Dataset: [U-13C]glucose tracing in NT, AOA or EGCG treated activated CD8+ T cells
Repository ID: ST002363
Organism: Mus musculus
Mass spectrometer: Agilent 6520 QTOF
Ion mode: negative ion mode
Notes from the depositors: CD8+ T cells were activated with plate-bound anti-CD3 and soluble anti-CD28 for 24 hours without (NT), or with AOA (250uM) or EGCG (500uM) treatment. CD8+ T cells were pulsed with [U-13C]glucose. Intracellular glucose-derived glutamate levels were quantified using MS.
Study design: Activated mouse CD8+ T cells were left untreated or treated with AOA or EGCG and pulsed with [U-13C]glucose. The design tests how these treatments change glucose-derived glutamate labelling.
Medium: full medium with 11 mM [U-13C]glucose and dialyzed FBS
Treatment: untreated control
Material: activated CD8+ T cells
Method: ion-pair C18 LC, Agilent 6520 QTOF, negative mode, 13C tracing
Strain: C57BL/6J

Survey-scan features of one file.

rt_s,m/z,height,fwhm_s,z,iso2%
355,1114.203,1.3e3,5,-,-
355,590.572,4.2e3,6,-,-
355,566.591,3.9e3,6,-,-
355,617.556,3.3e3,6,-,-
355,1024.265,3.2e3,5,-,-
355,1320.053,2.8e3,6,-,-
355,884.364,2.7e3,5,-,-
355,848.392,2.5e3,6,-,-
355,1318.057,2.1e3,5,-,-
355,587.578,1.4e3,6,-,-
355,1003.287,1.3e3,5,-,-
355,621.550,4.0e3,6,-,-
355,646.534,3.3e3,6,-,-
355,939.326,2.1e3,6,-,-
355,593.575,2.0e3,6,-,-
355,827.408,2.0e3,6,-,-
355,1092.219,1.6e3,4,-,-
355,1117.199,1.6e3,5,-,-
355,1060.240,1.5e3,6,-,-
356,1034.260,3.0e3,6,-,-
356,886.367,1.7e3,5,1,-
356,799.433,1.4e3,5,-,-
356,769.451,2.1e3,6,1,62
356,623.558,2.1e3,6,-,-
356,1036.269,1.9e3,6,-,-
356,654.543,1.7e3,3,-,-
356,917.352,1.3e3,6,-,-
356,514.660,4.2e3,1,-,-
356,630.578,3.8e3,2,-,-
356,572.619,3.8e3,1,-,-
356,688.536,3.4e3,1,-,-
356,806.453,3.4e3,1,-,-
356,456.701,3.3e3,2,-,-
356,392.748,2.5e3,6,-,-
356,632.576,2.3e3,1,-,-
356,690.535,2.2e3,2,-,-
356,862.407,2.0e3,6,-,-
356,683.519,1.7e3,5,-,-
356,864.411,1.6e3,6,-,-
356,741.475,1.6e3,4,-,-
356,1040.281,1.5e3,1,-,-
356,595.584,1.4e3,6,-,-
356,829.413,1.4e3,2,1,-
356,1038.285,1.3e3,6,-,-
356,396.745,4.5e3,6,-,-
356,334.791,4.0e3,6,-,-
356,522.690,3.6e3,1,-,-
356,580.650,3.2e3,1,-,-
356,640.608,2.5e3,1,-,-
356,746.493,2.1e3,1,-,-
356,398.744,2.0e3,2,-,-
356,282.824,1.6e3,1,-,-
356,748.499,1.6e3,2,-,-
356,340.783,1.5e3,1,-,-
357,346.817,4.5e3,1,-,-
357,404.777,3.8e3,1,-,-
357,472.763,3.6e3,1,-,-
357,520.693,3.4e3,1,-,-
357,464.734,3.1e3,1,-,-
357,348.815,2.7e3,1,-,-
357,86.986,2.6e3,1,-,-
357,955.975,2.6e3,1,-,-
357,160.916,2.3e3,2,-,-
357,222.869,2.2e3,1,-,-
357,162.913,1.7e3,2,-,-
357,356.846,4.4e3,1,-,-
357,422.838,4.3e3,1,-,-
357,550.780,4.0e3,1,-,-
357,618.768,3.9e3,1,-,-
357,290.856,3.4e3,1,-,-
357,686.757,3.3e3,1,-,-
357,172.942,1.8e3,3,-,-
357,494.818,1.7e3,1,-,-
357,300.885,1.6e3,1,-,-
357,358.843,1.6e3,1,-,-
357,434.864,4.5e3,1,-,-
357,628.796,4.4e3,1,-,-
357,558.812,4.2e3,1,-,-
357,626.800,4.1e3,1,-,-
357,696.784,4.0e3,1,-,-
357,560.809,3.9e3,1,-,-
357,694.788,3.9e3,1,-,-
357,762.774,3.4e3,1,-,-
357,764.775,2.9e3,1,-,-
357,840.790,4.3e3,2,1,-
357,832.760,2.5e3,1,-,-
357,900.749,2.2e3,1,-,-
358,908.778,3.1e3,2,1,74
358,976.767,2.7e3,1,1,57
358,880.801,1.5e3,2,-,-
358,1112.743,1.3e3,2,-,-
358,1044.756,1.3e3,3,1,83
358,744.823,1.3e3,1,-,-
358,748.840,1.7e3,4,-,-
358,851.822,2.3e3,5,-,-
358,816.826,2.0e3,4,1,30
358,884.815,1.9e3,4,1,33
358,468.897,1.7e3,3,-,-
358,952.802,1.6e3,5,1,-
358,808.835,1.6e3,3,-,-
358,740.846,1.4e3,3,-,-
358,604.872,1.8e3,4,-,-
358,1055.784,1.7e3,6,-,-
358,1020.792,1.5e3,4,1,38
359,1190.759,2.1e3,6,-,-
359,672.857,1.9e3,3,-,-
359,536.885,1.8e3,3,-,-
359,1258.747,1.7e3,6,-,-
359,749.839,1.5e3,3,-,-
359,852.819,3.0e3,6,-,-
359,1088.782,1.3e3,6,1,-
359,1054.784,3.3e3,7,-,-
359,753.855,3.2e3,10,1,-
359,1025.806,2.7e3,13,-,-
359,1056.783,1.5e3,6,-,-
360,822.342,1.3e3,11,-,-
360,787.849,3.9e3,13,1,14
360,1122.771,2.7e3,6,1,-
360,719.861,2.2e3,9,-,-
360,992.812,1.6e3,10,1,-
360,821.842,4.0e3,8,1,-
360,788.352,1.5e3,6,2,-
361,855.836,4.0e3,13,-,-
361,924.824,1.7e3,11,1,-
361,1127.787,2.4e3,13,1,-
361,659.972,2.3e3,2,-,-
361,1195.775,2.1e3,12,-,-
361,184.059,1.8e3,3,-,-
361,388.020,1.6e3,2,-,-
361,1162.784,1.3e3,13,-,-
361,890.333,1.3e3,11,-,-
361,591.983,2.0e3,3,-,-
361,727.958,2.0e3,2,-,-
361,523.993,1.9e3,3,-,-
361,795.939,1.7e3,2,-,-
361,456.009,1.6e3,3,-,-
361,863.926,1.5e3,3,-,-
361,320.034,1.4e3,2,-,-
361,1229.769,1.9e3,13,1,-
361,1365.744,1.6e3,12,-,-
362,923.824,3.7e3,9,-,-
362,957.819,3.0e3,13,-,-
362,1026.803,1.4e3,9,-,-
362,924.325,1.4e3,7,-,-
362,889.830,3.9e3,13,-,-
362,1059.799,2.6e3,13,-,-
362,1093.793,2.6e3,8,-,-
362,1161.781,2.2e3,13,-,-
362,1263.762,2.2e3,8,-,-
362,1297.757,1.7e3,12,-,-
362,1331.751,1.6e3,13,1,-
362,1399.739,1.4e3,13,-,-
362,1026.306,1.3e3,8,1,-
363,991.812,2.9e3,8,-,-
363,856.835,2.0e3,13,-,-
363,1094.793,1.5e3,8,-,-
363,1060.799,1.5e3,13,-,-
363,1196.775,1.4e3,8,-,-
363,1337.252,1.4e3,2,-,-
363,890.830,2.0e3,11,-,-
363,658.891,2.5e3,12,-,-
364,881.922,1.6e3,2,-,-
364,473.997,1.6e3,2,-,-
364,871.388,1.4e3,2,-,-
364,248.054,3.7e3,2,-,-
364,677.960,2.7e3,2,-,-
364,609.974,2.4e3,2,-,-
364,541.986,2.4e3,2,-,-
364,180.067,2.3e3,2,-,-
364,745.949,2.3e3,2,-,-
364,316.041,2.2e3,2,-,-
364,384.030,2.1e3,2,-,-
364,386.940,2.1e3,10,-,-
364,406.011,1.6e3,2,-,-
364,949.911,1.5e3,2,-,-
364,813.935,2.1e3,2,-,-
364,827.860,1.8e3,11,-,-
365,930.839,2.2e3,11,1,-
365,1155.465,1.6e3,9,-,-
365,963.837,1.6e3,4,-,-
365,1178.127,1.3e3,8,-,-
365,1370.759,3.0e3,10,-,-
365,725.376,1.7e3,14,-,-
366,895.348,3.8e3,10,-,-
366,997.330,3.2e3,10,1,-
366,1065.818,3.1e3,9,-,-
366,454.928,2.5e3,16,-,-
366,1269.279,2.2e3,10,2,-
366,1303.274,2.0e3,10,1,-
366,1167.798,1.6e3,8,-,-
366,827.359,3.7e3,10,-,-
366,1065.318,3.6e3,10,-,-
366,1201.291,2.3e3,10,2,-
366,1031.824,1.8e3,9,-,-
366,1201.443,1.3e3,7,-,-
367,963.336,3.3e3,10,-,-
367,1337.267,1.9e3,10,2,-
367,1405.766,1.4e3,2,-,-
367,1133.306,2.8e3,10,2,-
367,759.371,2.6e3,11,-,-
367,1099.813,1.6e3,10,-,-
367,182.985,1.6e3,14,-,-
367,1371.266,1.6e3,10,1,27
367,1303.774,1.6e3,7,-,-
367,929.341,4.1e3,10,2,-
367,1405.252,1.7e3,10,-,-
367,793.365,3.6e3,11,1,13
367,1167.301,2.3e3,12,1,-
367,1066.813,1.7e3,10,-,-
367,1506.734,1.6e3,10,-,-
368,1234.783,4.2e3,10,1,-
368,1031.324,3.0e3,10,-,-
368,1099.311,2.8e3,9,-,-
368,726.877,2.7e3,12,-,-
368,1438.747,2.4e3,10,-,-
368,1439.251,1.5e3,9,-,-
368,1404.753,3.9e3,10,1,-
368,861.354,3.8e3,12,-,-
368,1235.287,2.5e3,9,-,-
368,1540.727,2.2e3,10,1,-
368,1134.800,1.6e3,10,1,-
368,1302.772,3.5e3,10,-,-
368,1472.739,2.6e3,10,1,-
368,998.826,1.8e3,11,1,-
369,862.851,2.6e3,12,-,-
369,690.881,1.7e3,12,-,-
369,759.872,1.3e3,12,-,-
372,997.347,2.6e3,2,-,-
372,1033.987,2.0e3,5,-,-
372,182.987,2.8e3,5,-,-
373,997.881,4.4e3,2,-,-
373,862.948,2.1e3,1,-,-
373,1066.923,1.8e3,2,-,-
373,919.873,1.3e3,3,-,-
373,715.910,1.5e3,3,-,-
373,783.895,1.4e3,3,-,-
373,579.936,1.4e3,2,-,-
373,455.058,1.3e3,2,-,-
373,114.055,2.7e3,3,-,-
373,658.985,2.1e3,1,-,-
373,647.924,1.5e3,2,-,-
373,895.903,1.4e3,1,-,-
373,591.980,1.3e3,3,-,-
373,851.887,1.3e3,3,-,-
374,998.932,2.1e3,2,-,-
374,930.938,2.1e3,2,-,-
374,967.007,1.6e3,5,-,-
374,1065.870,3.9e3,4,-,-
374,1235.836,1.4e3,3,-,-
374,1405.801,1.7e3,1,-,-
375,1337.812,2.0e3,2,-,-
375,1065.335,3.2e3,2,-,-
375,1201.308,2.4e3,1,-,-
375,1167.306,2.4e3,4,-,-
375,1473.764,1.3e3,3,-,-
375,1234.786,3.0e3,3,-,-
375,1031.326,2.8e3,3,-,-
375,1303.286,2.1e3,3,-,-
375,1269.282,2.0e3,3,-,-
375,1098.809,4.2e3,4,-,-
375,1166.796,4.1e3,3,1,-
375,1336.764,3.3e3,3,-,-
375,1404.751,2.8e3,3,-,-
375,1099.312,2.5e3,3,-,-
375,1133.308,2.5e3,3,-,-
375,1235.299,2.1e3,2,-,-
375,1472.741,2.1e3,3,-,-
375,1405.267,1.7e3,1,1,-
375,1540.726,1.6e3,2,1,-
376,929.344,3.5e3,3,1,-
376,454.927,2.5e3,7,-,-
376,759.372,2.3e3,4,2,-
376,1370.759,1.9e3,3,-,-
376,1337.282,1.6e3,2,-,-
376,690.880,1.5e3,3,-,-
376,1302.776,2.5e3,3,1,-
376,1438.749,1.7e3,3,-,-
376,658.890,2.2e3,2,-,-
376,1512.247,1.4e3,2,1,-
376,1104.822,1.9e3,3,-,-
376,1138.812,1.7e3,2,1,-
376,1410.763,1.4e3,2,-,-
376,1546.238,1.4e3,2,-,-
377,1070.325,4.3e3,3,1,-
377,1138.312,3.7e3,3,1,-
377,1415.772,2.8e3,2,1,-
377,1240.292,2.7e3,2,1,-
377,1274.288,2.6e3,2,1,-
377,1342.277,2.4e3,2,1,-
377,900.858,2.3e3,3,2,-
377,934.849,2.3e3,3,2,-
377,1376.271,2.1e3,2,1,-
377,533.933,1.9e3,3,-,-
377,1172.807,1.7e3,3,1,-
377,1478.250,1.7e3,2,1,-
377,1240.795,1.5e3,3,1,-
377,1036.330,4.4e3,3,1,-
377,798.374,3.8e3,2,-,-
377,1172.305,3.2e3,3,1,-
377,1347.785,3.1e3,3,1,22
377,1308.279,2.5e3,2,1,20
377,968.844,2.3e3,2,2,-
377,726.876,2.3e3,3,-,-
377,1002.839,2.1e3,3,2,-
377,866.861,2.0e3,3,2,-
377,1449.768,1.7e3,2,1,-
377,1444.259,1.7e3,3,1,-
377,465.944,1.6e3,3,-,-
377,832.867,1.6e3,1,2,-
377,1551.751,1.5e3,2,1,35
377,1342.775,1.5e3,3,-,-
377,940.361,1.4e3,3,-,-
377,1308.785,1.3e3,3,-,-
377,1008.344,1.3e3,2,2,-
377,1279.797,4.5e3,3,1,16
377,1104.320,4.0e3,3,1,-
377,1206.301,3.2e3,2,1,-
377,973.854,3.1e3,2,1,-
377,1041.841,2.5e3,2,-,-
377,1036.834,2.3e3,3,1,-
377,1245.803,2.2e3,2,1,-
377,1177.817,2.1e3,2,-,-
377,250.965,2.1e3,22,-,-
377,1410.265,2.0e3,2,-,-
377,1070.827,1.8e3,3,-,-
377,1313.795,1.8e3,2,1,-
377,1381.777,1.7e3,2,1,-
377,1274.787,1.6e3,2,1,-
377,1206.800,1.5e3,2,2,-
377,1076.332,1.5e3,2,2,-
377,1426.791,1.4e3,2,1,-
377,1042.343,1.4e3,2,-,-
377,837.879,1.3e3,2,-,-
377,1517.755,1.3e3,2,-,-
377,1212.304,1.3e3,2,2,-
377,1109.829,2.9e3,2,1,-
377,522.915,2.8e3,5,-,-
377,905.866,2.6e3,3,1,-
377,1483.762,2.4e3,2,1,-
377,1222.835,2.2e3,3,-,-
377,1154.839,2.2e3,3,1,31
377,1290.817,1.8e3,2,1,29
377,764.378,1.6e3,2,-,-
377,1358.805,1.4e3,2,-,-
378,1018.867,3.1e3,3,1,20
378,181.975,2.1e3,7,-,-
378,1222.827,2.0e3,3,-,-
378,950.880,3.7e3,3,1,18
378,1086.854,2.7e3,3,1,27
378,678.928,4.5e3,3,1,17
378,610.941,3.8e3,3,1,-
378,542.953,3.5e3,3,-,-
378,271.003,4.3e3,2,-,-
378,474.966,3.9e3,2,-,-
378,406.979,3.6e3,2,-,-
378,338.991,2.2e3,2,-,-
378,187.999,1.3e3,2,-,-
378,961.897,1.3e3,2,-,-
379,110.985,2.1e3,2,-,-
379,233.097,4.4e3,2,-,-
379,186.087,2.3e3,1,-,-
379,642.962,1.8e3,2,-,-
379,227.075,1.6e3,2,-,-
379,710.953,1.5e3,1,-,-
379,778.935,1.3e3,2,-,-
379,227.024,1.9e3,2,-,-
379,574.973,1.3e3,2,-,-
379,238.931,2.6e3,3,-,-
379,363.001,2.1e3,2,-,-
379,634.950,2.0e3,2,-,-
379,566.964,2.0e3,2,-,-
379,430.986,1.6e3,2,-,-
379,702.938,1.6e3,2,-,-
380,427.977,4.5e3,2,1,-
380,631.939,4.4e3,2,1,-
380,224.015,4.2e3,2,-,-
380,292.003,4.1e3,2,-,-
380,699.927,3.3e3,2,-,-
380,159.037,3.1e3,2,-,-
380,767.916,2.7e3,1,1,-
380,374.905,2.1e3,2,-,-
380,430.990,2.0e3,2,-,-
380,498.976,1.8e3,2,-,-
380,277.134,1.4e3,2,-,-
380,770.923,1.4e3,2,-,-
380,102.956,3.6e3,5,-,-
380,274.124,3.3e3,2,-,-
380,306.919,2.5e3,2,-,-
380,835.896,2.1e3,2,1,-
380,903.887,1.6e3,3,-,-
380,971.872,1.3e3,2,-,-
380,510.880,2.0e3,4,-,-
380,104.954,1.4e3,4,-,-
381,888.794,3.3e3,2,-,-
381,956.782,3.1e3,2,-,-
381,136.983,2.2e3,6,-,-
381,1024.769,1.8e3,2,-,-
381,210.000,1.4e3,3,-,-
381,752.820,4.2e3,2,1,-
381,820.806,3.7e3,2,-,-
